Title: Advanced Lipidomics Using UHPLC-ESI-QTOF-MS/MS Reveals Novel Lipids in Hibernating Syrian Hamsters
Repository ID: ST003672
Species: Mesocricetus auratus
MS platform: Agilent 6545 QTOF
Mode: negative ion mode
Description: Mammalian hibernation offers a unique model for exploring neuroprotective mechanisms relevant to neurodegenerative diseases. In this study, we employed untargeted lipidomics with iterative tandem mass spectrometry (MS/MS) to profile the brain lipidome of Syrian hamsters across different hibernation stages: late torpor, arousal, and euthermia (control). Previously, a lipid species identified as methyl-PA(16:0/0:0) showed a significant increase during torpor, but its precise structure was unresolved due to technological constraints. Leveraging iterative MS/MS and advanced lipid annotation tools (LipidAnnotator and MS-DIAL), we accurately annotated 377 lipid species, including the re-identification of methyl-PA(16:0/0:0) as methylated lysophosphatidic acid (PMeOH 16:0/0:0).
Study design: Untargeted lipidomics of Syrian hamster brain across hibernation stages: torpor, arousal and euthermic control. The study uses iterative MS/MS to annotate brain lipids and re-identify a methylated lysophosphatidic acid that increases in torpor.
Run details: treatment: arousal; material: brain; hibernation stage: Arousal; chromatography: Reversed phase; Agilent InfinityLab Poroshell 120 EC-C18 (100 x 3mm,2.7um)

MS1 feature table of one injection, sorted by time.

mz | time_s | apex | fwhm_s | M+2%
817.502 | 329 | 1.5e3 | 4 | -
970.475 | 329 | 1.5e3 | 10 | -
1021.464 | 329 | 1.4e3 | 5 | 30
482.298 | 329 | 1.4e3 | 56 | -
1023.976 | 329 | 1.3e3 | 183 | -
102.932 | 329 | 9.4e2 | 23 | -
981.463 | 330 | 1.0e3 | 9 | -
958.481 | 330 | 7.3e3 | 5 | -
770.500 | 330 | 2.1e3 | 7 | -
1010.473 | 330 | 2.1e3 | 10 | -
426.366 | 330 | 1.4e3 | 39 | -
1231.638 | 330 | 9.4e2 | 2 | -
919.485 | 331 | 1.8e3 | 10 | -
1021.965 | 331 | 1.4e3 | 9 | -
743.486 | 331 | 1.3e3 | 6 | -
939.462 | 331 | 1.2e3 | 5 | -
497.339 | 331 | 1.1e3 | 4 | -
376.285 | 332 | 2.7e3 | 5 | -
820.524 | 333 | 5.2e3 | 5 | 83
459.368 | 333 | 3.1e3 | 4 | -
764.522 | 336 | 2.2e3 | 10 | -
168.971 | 336 | 3.6e3 | 36 | -
485.384 | 336 | 2.6e3 | 5 | -
517.298 | 336 | 1.5e3 | 28 | -
180.939 | 336 | 1.0e3 | 35 | -
375.326 | 337 | 1.0e3 | 6 | -
793.504 | 338 | 1.7e3 | 6 | -
149.978 | 339 | 2.2e3 | 167 | -
794.501 | 339 | 1.8e3 | 5 | -
796.512 | 339 | 1.7e3 | 6 | -
776.415 | 339 | 1.2e3 | 4 | -
734.913 | 339 | 3.6e3 | 5 | -
158.938 | 339 | 9.8e2 | 17 | -
775.914 | 340 | 1.4e3 | 4 | -
798.528 | 341 | 5.2e3 | 5 | -
442.390 | 341 | 1.3e3 | 4 | -
880.531 | 341 | 9.3e2 | 5 | -
800.536 | 342 | 9.2e2 | 6 | -
758.533 | 343 | 2.7e3 | 8 | -
782.532 | 344 | 2.3e3 | 7 | -
1098.047 | 344 | 2.8e3 | 5 | -
468.406 | 344 | 2.8e3 | 4 | -
1109.540 | 344 | 2.3e3 | 5 | -
1150.038 | 345 | 1.3e3 | 4 | -
477.357 | 345 | 1.2e3 | 6 | -
1109.038 | 346 | 2.0e3 | 6 | -
1110.544 | 346 | 9.4e2 | 6 | -
742.538 | 347 | 1.7e3 | 7 | -
445.368 | 347 | 1.6e3 | 4 | -
499.378 | 347 | 1.7e3 | 5 | -
781.520 | 348 | 1.3e3 | 6 | -
439.378 | 348 | 3.0e3 | 51 | -
792.553 | 348 | 9.5e2 | 6 | -
963.521 | 349 | 1.4e3 | 5 | -
1088.033 | 350 | 3.7e3 | 5 | -
1129.034 | 350 | 1.9e3 | 6 | -
1077.042 | 350 | 5.6e3 | 5 | -
857.654 | 351 | 1.2e3 | 7 | -
788.523 | 351 | 1.1e3 | 5 | -
411.383 | 351 | 1.1e3 | 37 | -
764.522 | 352 | 2.2e3 | 6 | 27
638.536 | 352 | 1.1e3 | 6 | -
780.522 | 353 | 3.3e3 | 12 | -
856.651 | 353 | 2.3e3 | 12 | -
180.974 | 353 | 1.5e3 | 101 | -
733.548 | 353 | 2.4e3 | 5 | 14
146.967 | 353 | 1.4e3 | 16 | -
816.518 | 353 | 1.3e3 | 5 | -
781.477 | 353 | 1.1e3 | 4 | -
473.385 | 354 | 3.1e3 | 5 | -
439.321 | 354 | 9.8e2 | 10 | -
228.938 | 354 | 1.0e3 | 9 | -
754.503 | 355 | 1.2e3 | 6 | -
479.372 | 355 | 9.9e2 | 5 | -
798.528 | 356 | 1.9e3 | 8 | -
907.532 | 356 | 1.7e3 | 5 | 20
499.400 | 357 | 1.1e3 | 5 | -
965.514 | 359 | 9.4e2 | 5 | -
417.333 | 360 | 4.6e3 | 5 | -
1021.523 | 360 | 4.3e3 | 4 | 28
1103.526 | 360 | 1.8e3 | 5 | 23
1185.529 | 360 | 9.9e2 | 5 | -
183.102 | 361 | 1.5e3 | 99 | -
790.503 | 361 | 1.8e3 | 5 | -
391.357 | 361 | 1.7e3 | 6 | -
566.478 | 362 | 4.1e3 | 5 | -
569.451 | 362 | 1.4e3 | 5 | -
719.486 | 363 | 4.6e3 | 13 | -
780.517 | 364 | 2.7e3 | 6 | -
792.529 | 364 | 1.8e3 | 6 | -
102.964 | 364 | 1.2e3 | 38 | -
834.584 | 364 | 2.2e3 | 6 | 18
143.991 | 365 | 1.4e3 | 36 | -
878.612 | 365 | 1.3e3 | 5 | -
915.597 | 366 | 9.7e2 | 5 | -
916.596 | 366 | 9.4e2 | 5 | -
804.518 | 366 | 3.5e3 | 6 | -
759.564 | 367 | 1.4e3 | 5 | -
965.536 | 367 | 3.6e3 | 6 | 19
782.532 | 367 | 2.4e3 | 11 | -
